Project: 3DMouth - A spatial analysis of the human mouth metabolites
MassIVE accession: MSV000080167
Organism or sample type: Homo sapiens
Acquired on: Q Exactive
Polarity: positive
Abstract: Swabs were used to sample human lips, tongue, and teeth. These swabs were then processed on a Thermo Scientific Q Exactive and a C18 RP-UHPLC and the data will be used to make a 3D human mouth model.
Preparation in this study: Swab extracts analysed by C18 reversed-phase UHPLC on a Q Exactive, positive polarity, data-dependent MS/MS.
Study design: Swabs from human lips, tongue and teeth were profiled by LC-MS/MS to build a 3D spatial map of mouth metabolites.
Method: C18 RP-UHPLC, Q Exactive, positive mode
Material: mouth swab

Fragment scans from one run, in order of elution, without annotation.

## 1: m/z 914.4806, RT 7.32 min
89.0602,7 103.0757,85 147.0469,6 147.1014,18 283.0299,20 285.0089,21 297.0456,100 298.0461,25 299.0426,8 301.0403,8

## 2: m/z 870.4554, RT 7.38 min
103.0757,83 147.1015,17 155.0702,30 173.0807,8 217.1070,8 283.0300,17 285.0090,18 297.0457,100 298.0462,27 299.0429,8

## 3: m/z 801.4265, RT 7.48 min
103.0757,8 133.0861,1 147.0491,1 147.1034,2 155.0722,1 281.2517,1 413.2656,3 801.4266,100

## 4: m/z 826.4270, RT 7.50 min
89.0602,13 103.0757,100 133.0857,7 147.1014,23 193.0972,6 283.0299,15 285.0091,13 297.0456,90 298.0463,25 299.0413,8

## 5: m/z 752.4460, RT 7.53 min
89.0601,12 103.0756,100 133.0859,6 147.0470,11 147.1014,29 207.0864,5 221.0838,7 239.0946,36 240.0952,7 752.4457,9

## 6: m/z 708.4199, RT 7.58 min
89.0602,10 103.0757,100 104.0789,5 147.0471,12 147.1014,27 207.0865,5 221.0839,6 239.0947,30 240.0955,7 708.4196,11

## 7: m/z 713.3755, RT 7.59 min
89.0601,1 95.0163,1 103.0756,6 133.0858,1 147.0470,1 147.1013,1 713.3745,100

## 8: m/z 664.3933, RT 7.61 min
89.0602,8 103.0757,100 104.0790,5 147.0471,12 147.1015,26 207.0866,7 239.0947,25 240.0954,5 251.1125,5 664.3946,9

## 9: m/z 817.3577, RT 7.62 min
89.0602,5 95.0164,3 103.0757,32 104.0789,2 133.0857,2 147.0471,3 147.1014,8 155.0701,3 303.0569,2 817.3661,100

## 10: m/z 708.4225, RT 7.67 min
89.0602,14 103.0757,100 133.0860,8 147.0471,9 147.1015,27 239.0948,24 299.0614,28 300.0620,25 301.0589,17 708.4253,7

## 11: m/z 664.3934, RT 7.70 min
89.0602,8 103.0757,100 104.0790,5 147.0471,11 147.1015,24 207.0865,6 239.0947,25 240.0952,6 251.1125,5 664.3934,9

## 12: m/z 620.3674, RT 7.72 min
89.0601,6 103.0757,100 104.0790,5 147.0471,10 147.1014,28 207.0865,10 239.0946,24 240.0953,5 251.1126,10 620.3675,10

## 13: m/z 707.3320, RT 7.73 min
89.0602,15 103.0757,65 133.0860,8 147.1015,18 239.0947,24 281.0502,7 283.0291,5 299.0615,100 300.0620,29 301.0594,10

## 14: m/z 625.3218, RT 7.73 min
89.0602,1 91.0579,1 95.0163,1 103.0757,8 133.0876,1 147.0471,1 147.1015,2 225.0427,1 359.0289,1 625.3224,100

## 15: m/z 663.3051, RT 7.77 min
89.0602,12 103.0757,56 133.0859,7 147.1014,14 239.0946,24 281.0502,7 283.0289,6 299.0613,100 300.0618,31 301.0590,12

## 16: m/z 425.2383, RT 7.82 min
87.0445,3 103.0757,100 104.0803,5 147.1015,14 163.0603,7 167.0554,7 181.0709,25 207.0866,15 225.0428,5 251.1125,4

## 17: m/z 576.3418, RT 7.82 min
89.0602,5 103.0757,100 147.0471,5 147.1015,26 181.0710,7 207.0865,14 239.0947,18 240.0952,4 251.1127,10 576.3408,5

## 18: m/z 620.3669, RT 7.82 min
89.0602,19 103.0757,100 133.0859,12 147.1014,25 239.0947,42 240.0953,10 299.0613,46 300.0619,50 301.0589,35 309.2783,11

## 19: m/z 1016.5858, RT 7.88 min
103.0757,100 104.0790,4 115.0756,3 147.0472,5 147.1015,29 159.1016,3 181.0709,6 207.0865,10 225.0427,9 251.1126,7

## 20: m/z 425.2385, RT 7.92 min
87.0445,3 103.0757,100 104.0790,5 147.1015,14 163.0605,6 167.0553,6 181.0709,20 207.0867,12 225.0425,9 324.3250,5

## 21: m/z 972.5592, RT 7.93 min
89.0601,3 103.0757,100 104.0790,5 147.0471,5 147.1015,29 159.1015,3 181.0709,7 207.0866,11 225.0426,7 251.1125,7

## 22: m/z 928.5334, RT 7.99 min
89.0602,3 103.0757,100 104.0790,5 147.0472,4 147.1015,28 167.0553,2 181.0710,8 207.0866,11 225.0427,7 251.1126,7

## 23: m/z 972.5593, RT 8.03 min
89.0602,4 91.0578,4 103.0757,100 104.0790,5 147.0472,5 147.1015,25 181.0711,5 207.0865,5 225.0427,12 311.0977,7

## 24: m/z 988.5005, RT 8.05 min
89.0602,8 91.0578,12 103.0757,100 107.0525,12 147.1015,20 285.0098,7 359.0278,13 371.0644,58 372.0650,22 373.0629,6

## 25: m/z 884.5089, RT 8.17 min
89.0602,5 91.0579,4 103.0757,100 104.0790,5 147.0472,5 147.1015,21 181.0709,4 207.0867,4 225.0427,11 311.0976,8

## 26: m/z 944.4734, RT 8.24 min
89.0602,8 91.0578,11 103.0757,100 107.0526,8 147.0472,6 147.1014,19 285.0092,8 359.0277,8 371.0643,50 372.0650,16

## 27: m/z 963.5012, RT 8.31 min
87.0447,2 89.0601,5 95.0163,2 103.0757,45 104.0790,2 133.0860,3 147.0474,3 147.1015,10 155.0704,2 963.4976,100

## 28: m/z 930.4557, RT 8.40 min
89.0602,13 91.0578,45 103.0757,77 147.1014,22 285.0093,49 286.0095,12 355.0695,100 356.0701,35 357.0676,12 373.0799,14

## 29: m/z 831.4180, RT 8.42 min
87.0445,1 89.0602,2 95.0162,2 103.0757,30 104.0789,2 133.0859,2 147.0471,2 147.1014,7 299.0618,1 831.4194,100

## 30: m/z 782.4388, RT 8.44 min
89.0602,8 91.0578,5 103.0757,100 133.0859,5 147.0471,10 147.1015,26 225.0427,30 226.0431,5 237.0787,6 782.4379,7

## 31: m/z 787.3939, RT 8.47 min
87.0445,1 89.0602,1 95.0164,1 103.0757,10 104.0790,1 133.0860,1 147.0470,1 147.1015,2 787.3934,100

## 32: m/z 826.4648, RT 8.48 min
89.0602,11 91.0578,7 103.0757,100 133.0860,6 147.0471,10 147.1015,27 225.0427,30 226.0429,6 237.0788,5 826.4627,6

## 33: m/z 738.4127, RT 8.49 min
89.0602,7 91.0578,5 103.0757,100 104.0789,5 147.0471,10 147.1014,23 225.0426,26 226.0429,5 237.0788,7 738.4119,5

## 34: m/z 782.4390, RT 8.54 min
89.0601,9 91.0578,6 103.0757,100 104.0789,5 133.0858,5 147.0471,11 147.1014,27 225.0426,25 237.0789,5 782.4365,7

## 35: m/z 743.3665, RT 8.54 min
89.0601,1 103.0756,7 104.0791,1 133.0861,1 147.0474,1 147.1033,2 743.3666,100

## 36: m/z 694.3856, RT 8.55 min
89.0601,6 91.0578,5 103.0757,100 104.0789,5 147.0471,9 147.1014,27 225.0426,24 226.0430,5 237.0788,9 694.3849,5

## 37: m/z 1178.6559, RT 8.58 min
89.0611,4 103.0757,100 104.0791,4 147.0471,7 147.1014,30 181.0711,5 207.0897,5 225.0464,4 237.0789,5 299.0612,10

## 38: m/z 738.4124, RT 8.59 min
89.0602,7 91.0578,5 103.0757,100 104.0789,5 147.0470,12 147.1014,25 225.0426,23 226.0431,5 237.0788,8 738.4117,7

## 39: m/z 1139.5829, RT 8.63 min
87.0449,1 89.0609,1 95.0168,1 103.0757,25 104.0801,2 117.0926,1 147.0489,1 147.1015,6 148.1064,1 1139.5853,100

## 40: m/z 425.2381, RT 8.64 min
103.0757,100 104.0802,5 147.0490,3 147.1014,16 163.0604,7 167.0553,8 181.0708,22 195.0531,3 207.0867,13 225.0464,4

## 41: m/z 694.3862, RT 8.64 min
89.0602,5 91.0578,6 103.0757,100 104.0790,5 147.0471,9 147.1014,26 225.0426,24 226.0432,5 237.0788,11 694.3856,6

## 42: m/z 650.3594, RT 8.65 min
103.0757,100 104.0790,5 147.1014,27 207.0865,7 225.0426,17 237.0788,11 251.1126,5 255.0896,6 281.1052,5 650.3596,5

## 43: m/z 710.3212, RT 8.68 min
91.0578,46 103.0756,57 147.1013,15 285.0092,45 286.0095,11 309.2782,45 355.0694,100 356.0699,38 357.0674,13 373.0799,14

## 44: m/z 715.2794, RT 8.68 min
89.0602,4 91.0579,2 95.0163,3 103.0757,32 104.0790,2 133.0859,3 147.0471,4 147.1015,7 225.0430,2 715.2799,100

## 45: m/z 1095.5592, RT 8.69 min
87.0453,1 89.0612,2 95.0173,1 103.0757,21 104.0802,2 117.0921,1 133.0864,1 147.0491,1 147.1016,6 1095.5580,100

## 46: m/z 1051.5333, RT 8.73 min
89.0601,2 95.0173,1 103.0757,19 104.0790,2 133.0874,1 147.0473,1 147.1034,5 299.0677,1 447.3519,1 1051.5320,100

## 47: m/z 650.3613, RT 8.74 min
89.0611,8 91.0578,11 103.0757,100 104.0802,6 147.0472,6 147.1015,25 225.0427,25 237.0789,10 309.2784,14 356.0701,6

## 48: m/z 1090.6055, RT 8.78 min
89.0612,5 103.0757,100 104.0802,5 147.0491,5 147.1035,23 167.0553,5 181.0709,4 225.0426,4 237.0833,4 299.0614,19

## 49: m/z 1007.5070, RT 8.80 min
87.0454,1 89.0602,2 95.0173,1 103.0756,19 104.0801,2 133.0876,1 147.0472,1 147.1034,4 225.0427,1 1007.5059,100

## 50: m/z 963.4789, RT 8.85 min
87.0446,1 89.0602,2 95.0161,1 103.0757,21 104.0789,1 133.0860,1 147.0471,2 147.1013,5 225.0425,1 963.4794,100

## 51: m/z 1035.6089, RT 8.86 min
89.0602,5 103.0756,52 147.0473,4 147.1014,11 348.1798,4 665.4220,4 683.4351,8 857.4759,9 858.4756,6 1035.6118,100

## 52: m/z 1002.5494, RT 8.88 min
89.0601,4 103.0757,100 104.0790,5 147.0471,5 147.1014,21 167.0553,4 181.0709,4 237.0789,4 299.0613,14 300.0619,4

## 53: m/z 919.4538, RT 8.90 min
87.0445,1 89.0602,3 95.0165,2 103.0757,34 104.0790,2 133.0859,2 147.0472,2 147.1014,7 225.0427,2 919.4536,100

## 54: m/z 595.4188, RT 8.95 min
103.0756,7 315.1773,100 316.1807,17 595.4183,16

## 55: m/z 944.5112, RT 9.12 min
89.0602,11 103.0757,100 133.0860,7 147.0471,8 147.1015,29 149.0447,5 167.0553,19 225.0427,5 299.0613,22 300.0621,6

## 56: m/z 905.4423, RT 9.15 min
87.0445,1 89.0602,2 95.0163,1 103.0757,18 104.0789,1 133.0860,1 147.0472,1 147.1015,4 623.3611,3 905.4393,100

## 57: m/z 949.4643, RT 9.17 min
87.0455,4 89.0602,9 95.0164,5 103.0757,78 104.0791,5 133.0858,5 147.0471,6 147.1014,18 299.0620,3 949.4656,100

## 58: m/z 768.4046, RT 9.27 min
89.0602,5 103.0757,100 104.0789,5 147.0471,8 147.1014,28 167.0553,12 225.0426,5 237.0787,6 299.0612,13 311.0971,4

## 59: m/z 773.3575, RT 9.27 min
89.0602,1 95.0163,1 103.0756,15 104.0791,1 133.0857,1 147.0471,2 147.1013,3 491.2821,6 492.2857,1 773.3600,100

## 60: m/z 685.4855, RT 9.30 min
89.0602,3 103.0757,19 133.0859,2 147.1015,4 309.2780,4 403.2300,100 404.2334,21 405.2365,2 685.4855,18

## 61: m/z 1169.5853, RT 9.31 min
89.0611,3 95.0172,2 103.0757,28 104.0792,3 133.0877,2 147.0491,1 147.1035,7 255.2314,5 309.2779,4 1169.5773,100

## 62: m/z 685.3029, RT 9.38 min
89.0601,4 91.0578,2 95.0163,3 103.0757,29 133.0860,3 147.0470,3 147.1034,6 309.2786,3 403.2297,8 685.3071,100

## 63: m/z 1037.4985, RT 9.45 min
87.0446,1 89.0601,3 95.0163,2 103.0757,35 104.0789,2 133.0863,2 147.0470,2 147.1014,8 225.0432,1 1037.4988,100

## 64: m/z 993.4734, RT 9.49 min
89.0601,4 91.0579,2 95.0163,3 103.0757,52 104.0789,3 133.0860,3 147.0474,2 147.1014,12 225.0430,2 993.4724,100

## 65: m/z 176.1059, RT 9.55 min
82.0531,36 93.0452,8 94.0530,17 95.0609,22 108.0685,10 134.0713,54 135.0791,100 136.0858,12 161.0820,9 176.1058,65

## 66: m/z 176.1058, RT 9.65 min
82.0531,32 93.0452,7 94.0530,17 95.0608,21 108.0685,9 134.0713,52 135.0791,100 136.0856,12 161.0820,9 176.1057,61

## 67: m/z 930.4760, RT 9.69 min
89.0601,7 91.0579,6 103.0757,100 104.0790,4 147.0471,10 147.1014,25 167.0554,8 191.0732,5 239.0948,16 299.0613,10

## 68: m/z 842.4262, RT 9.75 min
89.0602,5 91.0578,5 103.0757,100 104.0790,5 147.0471,8 147.1014,25 167.0553,7 237.0790,6 239.0948,13 299.0613,9

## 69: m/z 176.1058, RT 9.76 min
82.0531,37 94.0530,16 95.0608,21 108.0684,9 134.0713,50 135.0790,100 136.0854,10 153.0895,7 161.0819,8 176.1056,72

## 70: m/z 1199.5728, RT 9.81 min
87.0453,2 89.0603,4 91.0587,3 103.0757,60 104.0791,5 133.0877,3 147.0489,3 147.1035,15 225.0462,2 1199.5710,100

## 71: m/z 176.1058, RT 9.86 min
82.0531,38 94.0530,14 95.0608,20 108.0685,9 134.0713,45 135.0791,100 136.0849,8 153.0895,7 161.0820,8 176.1056,72

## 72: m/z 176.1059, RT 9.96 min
82.0531,37 93.0452,7 94.0530,15 95.0608,20 108.0684,9 134.0713,48 135.0790,100 136.0852,9 161.0820,9 176.1056,67

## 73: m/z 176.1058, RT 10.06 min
82.0531,35 94.0530,17 95.0608,21 108.0684,10 134.0712,51 135.0790,100 136.0852,9 153.0894,7 161.0819,9 176.1056,61

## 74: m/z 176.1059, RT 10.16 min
82.0530,36 94.0530,14 95.0608,20 108.0684,9 134.0712,48 135.0790,100 136.0851,9 153.0894,7 161.0819,9 176.1055,68

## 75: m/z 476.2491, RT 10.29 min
83.0504,4 111.0458,11 112.0879,5 155.0702,100 156.0746,8 173.0809,26 217.1069,24 389.1889,14 433.2061,66 434.2107,19

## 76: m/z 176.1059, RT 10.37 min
82.0531,33 94.0530,14 95.0608,19 108.0685,9 134.0713,48 135.0790,100 136.0854,10 153.0894,7 161.0819,8 176.1056,70

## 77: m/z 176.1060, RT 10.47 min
82.0531,32 93.0452,7 94.0530,17 95.0608,19 108.0685,9 134.0713,52 135.0791,100 136.0856,11 161.0820,8 176.1057,63

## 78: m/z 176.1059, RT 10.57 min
82.0531,30 94.0529,14 95.0608,17 108.0684,8 134.0712,46 135.0790,100 136.0848,8 153.0895,8 161.0819,7 176.1055,67

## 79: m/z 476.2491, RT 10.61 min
83.0505,3 89.0610,2 111.0456,11 155.0702,100 156.0760,9 173.0835,21 217.1105,22 389.1877,10 433.2066,58 434.2088,19

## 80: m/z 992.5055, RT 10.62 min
89.0602,10 91.0587,4 95.0164,6 103.0757,100 104.0791,5 133.0878,5 147.0473,6 147.1015,20 225.0425,5 299.0623,5

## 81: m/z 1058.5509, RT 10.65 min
87.0455,4 89.0601,8 91.0579,4 95.0172,4 103.0757,100 104.0790,5 133.0877,4 147.0474,5 147.1015,19 225.0425,5

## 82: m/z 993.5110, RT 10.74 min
87.0454,4 89.0611,8 91.0587,4 95.0173,6 103.0757,100 104.0803,4 133.0874,3 147.0491,5 147.1035,17 225.0460,6

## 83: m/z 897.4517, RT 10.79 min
89.0612,8 95.0174,6 103.0757,100 104.0802,7 133.0875,6 147.1034,18 309.2831,6 319.1755,5 363.2036,7 897.4587,10

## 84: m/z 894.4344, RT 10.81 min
90.9780,28 103.0757,100 226.9512,29 861.4157,31 871.1059,27 872.1167,20 879.1929,27 881.4482,20 882.0477,23 894.4391,33

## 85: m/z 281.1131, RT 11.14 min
84.9602,22 89.0602,32 107.0718,33 193.0972,29 208.8866,21 219.0762,100 231.8994,44 236.8780,31 237.0864,38 259.8941,36

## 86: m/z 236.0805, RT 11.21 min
84.9602,18 155.0701,58 163.0276,28 169.9328,21 183.9147,19 201.9228,19 213.9224,100 214.0855,22 231.9332,18 236.0802,90

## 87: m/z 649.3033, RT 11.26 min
96.0574,4 111.0456,8 155.0701,100 156.0753,7 173.0834,21 179.0307,4 205.8782,5 217.1105,39 307.0473,5 445.7543,5

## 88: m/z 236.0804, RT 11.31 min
113.9640,11 155.0703,27 163.0277,13 169.9329,19 183.9147,18 201.9230,20 203.9383,22 213.9224,100 231.9367,16 236.0803,37

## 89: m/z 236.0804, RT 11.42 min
155.0703,22 169.9352,21 183.9121,22 201.9225,22 203.9382,19 213.9224,100 214.0858,11 219.9331,13 231.9331,19 236.0802,24

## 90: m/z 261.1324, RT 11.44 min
84.9602,28 111.0457,20 155.0702,100 173.0806,34 206.8909,14 224.8985,24 237.9080,49 256.8546,13 256.8893,22 261.1320,49

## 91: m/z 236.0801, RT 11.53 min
155.0724,17 163.0274,11 169.9329,25 183.9147,18 201.9257,20 203.9415,18 213.9224,100 214.0856,11 231.9330,19 236.0802,25

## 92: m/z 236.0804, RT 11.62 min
155.0724,16 163.0302,8 169.9327,19 183.9122,16 201.9258,23 203.9384,17 213.9225,100 219.9336,9 231.9369,19 236.0802,21

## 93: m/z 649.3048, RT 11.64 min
111.0449,8 111.1369,5 155.0724,100 173.0823,10 217.1105,29 229.8732,5 239.9996,6 416.1650,6

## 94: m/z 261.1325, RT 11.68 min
83.0501,6 84.9611,21 111.0445,29 113.9647,6 129.0557,8 155.0703,100 173.0810,30 237.9080,49 256.8560,6 261.1322,64

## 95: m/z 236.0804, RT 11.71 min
155.0703,19 169.9328,20 183.9148,19 201.9227,22 203.9383,20 213.9225,100 214.9263,8 219.9364,10 231.9333,20 236.0843,26

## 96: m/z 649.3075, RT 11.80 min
111.0453,7 122.8984,5 155.0701,100 156.0748,7 173.0832,21 217.1072,36 224.1884,6 292.1414,7 496.4884,6 649.3158,12

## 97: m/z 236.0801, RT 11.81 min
155.0702,20 163.0301,9 169.9328,23 183.9119,18 201.9257,24 203.9381,20 213.9224,100 219.9332,10 231.9368,16 236.0802,29

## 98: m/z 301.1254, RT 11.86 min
79.8947,4 84.9607,5 237.0418,4 241.2715,4 251.8902,19 254.8511,14 256.8560,6 301.1253,100

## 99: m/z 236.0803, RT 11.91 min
155.0704,22 163.0280,11 169.9327,21 183.9148,16 201.9256,23 203.9385,19 213.9224,100 214.0857,9 219.9366,12 231.9331,18

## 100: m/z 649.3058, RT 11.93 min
111.0451,6 155.0702,100 173.0832,22 205.2102,5 217.1066,38 262.1526,5 343.6912,5 400.3661,5 418.9519,5 649.3129,16
